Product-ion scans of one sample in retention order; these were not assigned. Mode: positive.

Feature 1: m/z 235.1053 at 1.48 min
      m/z         I
-------------------
 111.0530        17
 131.9733         2
 151.0383        48
 161.0953         2
 165.0902         2
 171.1159         2
 175.0743         2
 175.1114         2
 175.1472         2
 177.1266         2
 179.1059         2
 189.0907         2
 189.1260         3
 189.1625         2
 193.1215         1
 207.1006         2
 217.0121         4
 217.0847         2
 217.1217         3
 217.1582         3
 217.1938         2
 235.1051       100

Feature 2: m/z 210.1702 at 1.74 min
      m/z         I
-------------------
  52.9704        14
  62.0507        15
  62.0580        15
  84.9969        17
  88.8731        17
 113.8407        16
 131.9732        27
 172.9266        16
 182.0801        19
 186.9649        39
 187.0052        16
 192.0648        37
 192.0999       100
 193.0470        16
 204.9777        19

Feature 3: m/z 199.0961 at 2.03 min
      m/z         I
-------------------
  82.9321         1
  93.0693         2
  95.0487         3
  97.0641         3
  99.0434        18
 105.0331         3
 109.0640         3
 111.0433         4
 111.0800         2
 121.0272         3
 125.0590         4
 135.0800        10
 139.0388         5
 139.0746         9
 139.1112         1
 143.0847         2
 153.0536         5
 153.0904         8
 157.1005         2
 163.0748        13
 171.0647         2
 171.0791         3
 181.0487         3
 181.0852        18
 181.1216         2
 187.0531         3
 193.0634         3
 199.0935       100

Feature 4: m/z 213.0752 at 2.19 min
      m/z         I
-------------------
  81.0697         5
  98.1206         3
 109.0646         7
 111.0440         6
 121.0648        10
 123.0802         7
 125.0598         6
 135.0441         6
 139.0749        13
 149.0589        16
 149.0959         4
 151.0726        27
 153.0538        23
 153.0907         7
 167.0339         5
 167.0696       100
 167.1059         4
 171.0654         3
 171.0794         6
 177.0542         7
 177.1028         8
 185.0594         6
 185.0803         4
 185.0961         9
 195.0648        44
 195.1008         9
 195.1147         6
 213.0729        67

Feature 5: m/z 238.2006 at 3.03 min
      m/z         I
-------------------
 105.9065        15
 113.0586        17
 122.1562        16
 138.1270        30
 147.0528        17
 164.8793        20
 178.0854        34
 182.0815        20
 185.0305        18
 192.1019        37
 192.1383        16
 206.0465        18
 206.0802        25
 206.1524        58
 210.1121        29
 213.7591        16
 219.9132        16
 220.0618        17
 220.0952        66
 220.1321        67
 220.1685       100

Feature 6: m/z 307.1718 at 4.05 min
      m/z         I
-------------------
 185.1359       100
 186.1393         7
 307.1725        79

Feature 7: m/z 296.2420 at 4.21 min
      m/z         I
-------------------
  56.9629        15
  65.0331        18
  76.0265        16
 108.0803        17
 117.1553        17
 122.9746        19
 125.8691        18
 201.8831        19
 221.0461        18
 224.0159        18
 234.1523       100
 236.0947        37
 236.9421        18
 238.1123        49
 246.1844        26
 255.0306        36
 264.1947        96
 273.0409        62
 278.1066        26
 278.1404        40
 278.1745        37
 278.2101        44
 291.0511        77

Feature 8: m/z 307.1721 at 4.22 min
      m/z         I
-------------------
 185.1360       100
 186.1393         7
 307.1728        79

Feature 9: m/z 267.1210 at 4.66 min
      m/z         I
-------------------
  99.0432         1
 121.1009         2
 123.0794         2
 139.1112         2
 163.1106         1
 165.0902         1
 167.1055         3
 169.0851         1
 179.1057         2
 189.1262         3
 191.1058         4
 193.0835         2
 193.1212         1
 197.1165         2
 203.1055         2
 203.1415         2
 207.0983        44
 207.1357         3
 209.1162        26
 213.1258         1
 221.1160         3
 221.1520         1
 231.1024         1
 231.1363         4
 235.0941         2
 249.1109         4
 249.1473        14
 267.1194       100

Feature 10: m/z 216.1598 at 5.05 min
      m/z         I
-------------------
  50.9570        11
  55.9240        11
  76.0051        13
  89.9535        11
 131.0143        12
 132.9819        11
 134.0726        27
 142.0079        13
 166.8770        12
 174.0639        13
 186.1308        12
 188.0702        24
 188.0925        38
 198.1485        26
 198.2210       100

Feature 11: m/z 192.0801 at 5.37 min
      m/z         I
-------------------
 104.1260         2
 146.1045         2
 152.0596         2
 160.0751         2
 164.0781         3
 167.0800         2
 169.0642        21
 174.0993         5
 177.0530         2
 178.0375         2
 187.0438         4
 192.0768       100

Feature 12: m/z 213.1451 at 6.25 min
      m/z         I
-------------------
 149.1318         1
 153.0900         1
 157.0644         1
 157.1011         1
 167.0845         1
 167.1057         1
 169.1005         1
 171.0799         1
 171.1161         1
 177.1266         1
 185.0585         1
 185.0953         2
 185.1319         1
 195.0801         1
 195.1011         1
 195.1162         1
 195.1371         1
 213.1451       100

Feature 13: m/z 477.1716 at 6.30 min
      m/z         I
-------------------
 157.0853         1
 233.0406        13
 233.1132         1
 245.1369         3
 249.1102         1
 250.1066         1
 267.1175         3
 277.1374         2
 305.1325         1
 359.2175         2
 361.1628         1
 433.1779         1
 439.2317         1
 445.1820         1
 459.2366         2
 477.1659       100

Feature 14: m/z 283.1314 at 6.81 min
      m/z         I
-------------------
  95.0852         3
 107.0485        38
 107.0854         4
 121.0641       100
 121.1002         5
 123.0433         6
 125.0953         4
 135.0797        13
 137.0590         4
 177.0898         4
 189.0902        29
 219.1365         4
 223.0734         3
 223.1106         5
 223.1302         3
 227.1047         3
 241.0850         6
 241.1210         4
 247.1311         5
 247.1674         4
 251.0681         4
 255.0623         5
 255.0997         4
 255.1362         7
 265.0847         7
 265.1222         7
 265.1785         6
 283.1292        90

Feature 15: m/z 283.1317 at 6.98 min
      m/z         I
-------------------
  71.0486        11
  99.0434       100
 107.0485        96
 107.0851         6
 109.1004         8
 121.0277        27
 121.0642        27
 123.0434         6
 125.0584         9
 133.1006         7
 137.0959         6
 147.0802         9
 159.0797        55
 161.0953        31
 165.0898         8
 174.0667         6
 175.0743         9
 176.0826        14
 177.0899        12
 189.0901        60
 219.1721         7
 227.1048        14
 239.1054         8
 247.1676        14
 255.1370         8
 265.0844         6
 265.1212        41
 265.1767        15

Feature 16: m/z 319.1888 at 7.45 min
      m/z         I
-------------------
 121.1010         1
 123.0439         1
 125.0954         1
 149.0962         1
 191.1058         1
 211.1476         3
 217.1203         1
 227.1786         4
 229.1571         1
 231.1351         1
 237.1635         2
 243.1734         4
 245.1170         1
 245.1891         6
 255.1735        14
 256.2621         1
 257.1528         1
 257.1881         1
 259.1681         1
 273.1839        20
 275.1625         2
 277.1425         6
 283.1682         3
 291.1947         8
 301.1416         2
 301.1781         7
 301.2144         2
 319.1870       100

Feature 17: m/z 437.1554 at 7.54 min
      m/z         I
-------------------
 107.0481         2
 123.0409         2
 177.0877         1
 193.0828         3
 195.0984         2
 207.0967         2
 209.0773         3
 223.0929         2
 235.1284         2
 237.1082         1
 249.1071         1
 251.0860         2
 251.1238         2
 263.1594         1
 265.1032         1
 265.1386         2
 277.1384         3
 279.1182         2
 279.1534         2
 289.0671         2
 307.1494         2
 321.1645         3
 349.1960         1
 375.2484         2
 377.1892         2
 405.1816         1
 419.2375         2
 437.1524       100

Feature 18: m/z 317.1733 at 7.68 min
      m/z         I
-------------------
  83.0486         6
 107.0844         3
 121.1007         6
 123.0434        18
 147.1161        24
 149.0593         4
 159.0645         4
 165.1266        23
 197.0434         5
 211.0742         3
 217.1053         5
 243.0999         6
 257.1526        30
 271.1680         4
 271.2043         7
 275.1283         5
 275.1630       100
 299.1623        33
 299.1982        11
 302.0406         4
 317.1711        91

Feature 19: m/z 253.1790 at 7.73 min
      m/z         I
-------------------
  81.0695         9
  85.0642         7
  95.0850         7
  99.0801        10
 107.0848         8
 111.0795         7
 123.0803         7
 125.0958         9
 133.1007        12
 135.1161         9
 137.0958        14
 147.1160         9
 151.1112        15
 161.1325         8
 175.1477        12
 177.1275         8
 179.1069         7
 189.1628        14
 193.1578        13
 207.1367         9
 207.1737        47
 217.1582        17
 225.0920         7
 225.1837        10
 235.1103         7
 235.1314        14
 235.1681        56
 253.1765       100

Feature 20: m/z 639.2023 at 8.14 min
      m/z         I
-------------------
 193.0493         8
 215.1270        40
 233.0413         8
 237.0749        43
 277.0671        40
 425.0827       100
 429.1501         6
 639.1998        17

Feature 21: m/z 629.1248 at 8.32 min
      m/z         I
-------------------
  83.0487         4
 106.9464         1
 119.8853         1
 149.0227        16
 167.8135         1
 173.1081         1
 193.0487        35
 205.0494         2
 215.1267         4
 219.0643         4
 233.0410         3
 237.0748         2
 245.0421         2
 249.0746        29
 249.1111         1
 255.1214         2
 271.1516         2
 284.8003         1
 289.0679         7
 295.1461         1
 333.1635         1
 383.8668         1
 397.0900        30
 407.0715         3
 413.1324         1
 437.0815         6
 481.1091         8
 629.1237       100

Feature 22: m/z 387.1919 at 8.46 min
      m/z         I
-------------------
  83.0494         3
 125.0963         3
 175.0152        13
 231.0777         7
 261.0725        12
 275.0679        13
 331.1295       100
 343.1865         3
 369.2402         4

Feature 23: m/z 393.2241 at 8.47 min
      m/z         I
-------------------
  95.0847         1
 109.1002         2
 126.0513         2
 149.0944         1
 195.0982         2
 221.1152         2
 235.1293         2
 237.1080         2
 249.1438         1
 279.1546         4
 290.2440         3
 305.1699         1
 305.2439        10
 317.2044         2
 319.1859         2
 331.2219         2
 331.2580         6
 333.1640         1
 333.2004         6
 335.2175         7
 335.3021         4
 347.2160         3
 349.2319         2
 361.1963         2
 375.2115         2
 375.2508         6
 383.9946         2
 393.2207       100

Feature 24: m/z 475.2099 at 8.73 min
      m/z         I
-------------------
  95.0853         1
 107.0486        35
 151.1117         1
 193.1589         1
 223.0948         2
 233.0425         2
 261.1100         2
 275.1617         2
 291.1562         2
 327.1576         8
 333.2052         1
 369.1682        41
 387.1751         3
 395.2372         3
 415.2458         1
 443.2379         2
 475.2108       100

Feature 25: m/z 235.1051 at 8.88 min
      m/z         I
-------------------
 111.0532        21
 151.0385        49
 152.0418         3
 235.1054       100

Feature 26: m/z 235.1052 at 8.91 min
      m/z         I
-------------------
 111.0531        18
 151.0385        46
 152.0418         2
 235.1053       100

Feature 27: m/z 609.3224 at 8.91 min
      m/z         I
-------------------
  91.0538         3
 109.1002         3
 123.0409         4
 131.0486        18
 137.0582         3
 163.0734         5
 165.0886         3
 181.0816         3
 189.1107         3
 193.0818         3
 195.0983        14
 207.0983         3
 209.0768         4
 211.0931        19
 221.1144         3
 227.1262         9
 235.1289         3
 249.1076         3
 297.0732         6
 309.0719         4
 309.1666         3
 365.1904         4
 367.0922         3
 399.2382         6
 421.2176        55
 427.1102         3
 437.2112        30
 609.3204       100

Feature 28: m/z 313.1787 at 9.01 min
      m/z         I
-------------------
  81.0694        14
  83.0856         5
  85.0285         5
  85.0646         5
  95.0850        15
  99.0806         6
 107.0853         6
 109.1007        15
 113.0956         6
 119.0853         6
 121.1004         8
 123.1167         7
 125.0959         5
 133.1011         5
 135.1170         7
 137.0596         5
 147.1165         6
 159.0809         5
 171.1167         5
 185.0954       100
 197.0954         9
 211.1114        11
 249.1643         7
 253.1570         8
 267.1356         5
 267.1734        31
 277.2166         7
 295.1689        20

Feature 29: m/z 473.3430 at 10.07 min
      m/z         I
-------------------
 473.2845        16
 473.3426       100

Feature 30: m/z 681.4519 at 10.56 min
      m/z         I
-------------------
 110.0613         2
 279.1554         2
 297.1662        12
 310.7603         2
 407.2759        12
 553.3328        52
 681.4548       100

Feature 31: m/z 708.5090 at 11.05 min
      m/z         I
-------------------
  51.0121        11
  57.9284        14
  77.9882        13
  84.8991        14
  87.0944        13
 151.1159        13
 331.9304        16
 425.0788        14
 474.9081        14
 485.6791        15
 495.2650        91
 496.8365        13
 551.3241       100
 607.3811        30

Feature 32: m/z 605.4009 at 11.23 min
      m/z         I
-------------------
  95.0845         2
 123.0402         2
 131.0690         2
 153.0516         4
 159.0998         2
 181.0826         8
 275.1601         2
 307.1855         2
 308.2933         6
 323.3042         2
 324.2883         4
 325.3195         2
 327.1794         3
 341.3125         2
 349.1607        23
 350.1643         1
 425.3253         6
 447.3069        22
 448.3071         2
 453.3559        11
 461.3227         1
 473.3931         2
 475.3371        32
 476.3385         3
 487.4073         3
 489.3492         1
 545.4547         4
 605.4052       100

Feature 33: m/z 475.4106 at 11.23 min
      m/z         I
-------------------
 305.1308         4
 306.1324         6
 307.1342         7
 361.1931         8
 362.1942        45
 363.1975        70
 415.3561         6
 417.3685       100
 418.2580         7
 419.2597        17

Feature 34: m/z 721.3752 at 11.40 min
      m/z         I
-------------------
 181.0823         3
 189.1106        10
 211.0932        55
 227.1266        20
 249.1075         8
 255.1175         6
 282.8177         3
 303.7619         4
 307.9225         3
 347.2903         6
 397.2726        94
 437.2119        52
 475.4071         5
 489.4198         4
 511.3968        15
 533.3787       100
 534.3785         9
 601.4213         5

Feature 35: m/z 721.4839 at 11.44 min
      m/z         I
-------------------
 211.0943         6
 227.1270         4
 347.2906         7
 397.2729       100
 417.3662         4
 437.2119         6
 475.4112         3
 489.4236         5
 533.3775         9
 721.4812        32

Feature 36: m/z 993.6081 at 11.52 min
      m/z         I
-------------------
  73.9324         1
  86.0658         1
  99.8533         1
 120.1263         1
 140.0684         1
 162.0369         1
 201.1109         5
 282.0469         1
 282.1825         1
 291.7799         1
 297.0751         1
 313.2352        14
 369.1481         2
 401.2147         4
 430.0122         1
 433.4499         1
 459.2104         1
 481.2750        20
 482.2788         6
 535.3199        20
 536.3256         6
 589.1845         1
 681.3760        12
 682.3750         4
 735.4263         7
 881.4722         3
 882.4636         2
 993.6061       100

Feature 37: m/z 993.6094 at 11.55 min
      m/z         I
-------------------
  55.0206         6
  57.0528         7
 118.8645         6
 137.0472         5
 180.0188         6
 184.8301         6
 189.9117         6
 206.1489         6
 239.1963         8
 313.2377         6
 422.2586         6
 423.7774         7
 425.2561         6
 448.8267         9
 481.2784        16
 500.8964         6
 507.5856        10
 535.3245        15
 549.7661         6
 591.3473         6
 659.2913         7
 681.3747        14
 847.6773         9
 918.7341         6
 993.6047       100

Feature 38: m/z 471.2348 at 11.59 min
      m/z         I
-------------------
 105.9226         1
 109.1007         1
 124.8850         1
 142.9383         3
 148.1443         1
 184.9054         1
 204.2282         1
 262.1723         1
 272.9678         1
 298.3190         1
 359.3674         1
 386.1793         6
 400.3045         1
 411.3119         1
 471.2343       100

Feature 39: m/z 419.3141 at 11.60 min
      m/z         I
-------------------
  57.0678         3
  71.0859        31
  85.1006        22
 149.0227       100
 167.0336         3
 419.3138        11

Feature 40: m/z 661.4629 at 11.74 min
      m/z         I
-------------------
 109.1006         3
 123.0410         2
 165.0881         2
 195.0985        21
 205.0109         2
 260.8927         2
 312.2568         3
 338.4183         2
 338.9663         2
 383.2428         4
 384.4629         2
 405.2234        38
 450.5405         2
 467.3709        18
 489.3527        71
 489.4176         4
 547.4636         7
 561.4786         8
 593.9217         2
 661.4579       100

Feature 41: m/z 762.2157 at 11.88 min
      m/z         I
-------------------
  91.0566        40
 149.0434        14
 167.0548        64
 168.0541        13
 169.0510        23
 211.0927        13
 225.0413        14
 227.0387        12
 239.0937        35
 240.0939        12
 241.0917        27
 299.0602        75
 300.0611        54
 301.0576       100
 302.0580        24
 303.0547        12
 344.9755         9
 346.9697        19
 355.0669         8
 357.0648        17
 359.0260        29
 360.0277        22
 361.0248        62
 362.0245        25
 363.0219        26
 417.0311        23
 419.0305        10
 505.3435        12

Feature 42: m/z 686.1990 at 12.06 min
      m/z         I
-------------------
  91.0567        42
 114.0725         5
 149.0436         8
 167.0546        32
 168.0540         6
 169.0512         7
 221.0829         7
 223.0623         8
 225.0418        24
 226.0408         6
 227.0393         9
 239.0938        51
 240.0947        12
 241.0914        14
 268.9766         6
 285.0090         8
 299.0605        18
 300.0589        10
 301.0577        13
 343.0108         6
 355.0682        23
 356.0687        14
 357.0665        27
 359.0266        80
 360.0270        49
 361.0245       100
 420.9909         8
 431.0829        12

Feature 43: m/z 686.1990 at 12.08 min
      m/z         I
-------------------
  91.0568        40
 114.0728         5
 149.0439         8
 167.0548        34
 168.0540         7
 221.0832         6
 223.0634         6
 225.0421        24
 226.0427         9
 227.0202         7
 227.0395         8
 239.0937        39
 240.0928        14
 241.0902        18
 285.0083         7
 299.0594        17
 300.0602         7
 301.0569        10
 303.0187         7
 341.0174         6
 355.0676        24
 356.0694        14
 357.0671        25
 359.0267        90
 360.0272        50
 361.0245       100
 420.9896        10
 431.0837         9

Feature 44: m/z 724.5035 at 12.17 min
      m/z         I
-------------------
  60.9388         5
 103.8837         5
 157.0328         5
 177.9216         5
 196.0228         5
 196.2005         9
 210.2114         5
 347.2959         5
 385.9832         6
 439.2015        19
 459.7564         5
 474.4923         5
 495.2643        38
 511.2581        94
 521.1637         5
 551.3238        25
 567.3209       100
 585.3365         6
 605.3671         8
 623.3812        48

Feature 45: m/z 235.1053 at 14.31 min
      m/z         I
-------------------
 111.0531        17
 151.0383        48
 175.0750         2
 175.1120         2
 189.0903         2
 193.1227         2
 211.9272         2
 217.0855         2
 217.1201         3
 217.1554         3
 235.1059       100

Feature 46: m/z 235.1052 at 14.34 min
      m/z         I
-------------------
 111.0530        18
 151.0383        48
 175.1104         1
 211.9264         2
 217.0843         2
 217.1213         3
 217.1570         2
 226.8925         1
 235.1059       100

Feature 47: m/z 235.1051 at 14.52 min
      m/z         I
-------------------
 111.0529        15
 151.0382        45
 189.0890         1
 189.1259         2
 211.9255         2
 217.0838         2
 217.1209         2
 217.1566         2
 235.1057       100

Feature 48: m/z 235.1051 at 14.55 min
      m/z         I
-------------------
 111.0530        17
 151.0383        47
 175.0737         2
 175.1108         2
 189.0894         2
 189.1261         2
 207.1008         1
 217.0849         2
 217.1217         2
 217.1583         2
 235.1058       100

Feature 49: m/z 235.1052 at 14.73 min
      m/z         I
-------------------
 111.0530        16
 151.0382        56
 217.0851         2
 217.1213         3
 217.1572         2
 235.1057       100

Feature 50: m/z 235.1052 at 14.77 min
      m/z         I
-------------------
 111.0529        17
 151.0381        48
 175.1469         2
 193.1207         1
 217.0842         2
 217.1207         2
 217.1580         2
 235.1057       100

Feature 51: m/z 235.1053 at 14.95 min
      m/z         I
-------------------
 111.0530        16
 151.0384        48
 175.0742         2
 175.1104         2
 189.1262         2
 217.0840         2
 217.1206         2
 217.1572         2
 235.1061       100

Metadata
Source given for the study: environmental samples
Instrument: LTQ Orbitrap Elite
Material: sea spray aerosol on filter
Data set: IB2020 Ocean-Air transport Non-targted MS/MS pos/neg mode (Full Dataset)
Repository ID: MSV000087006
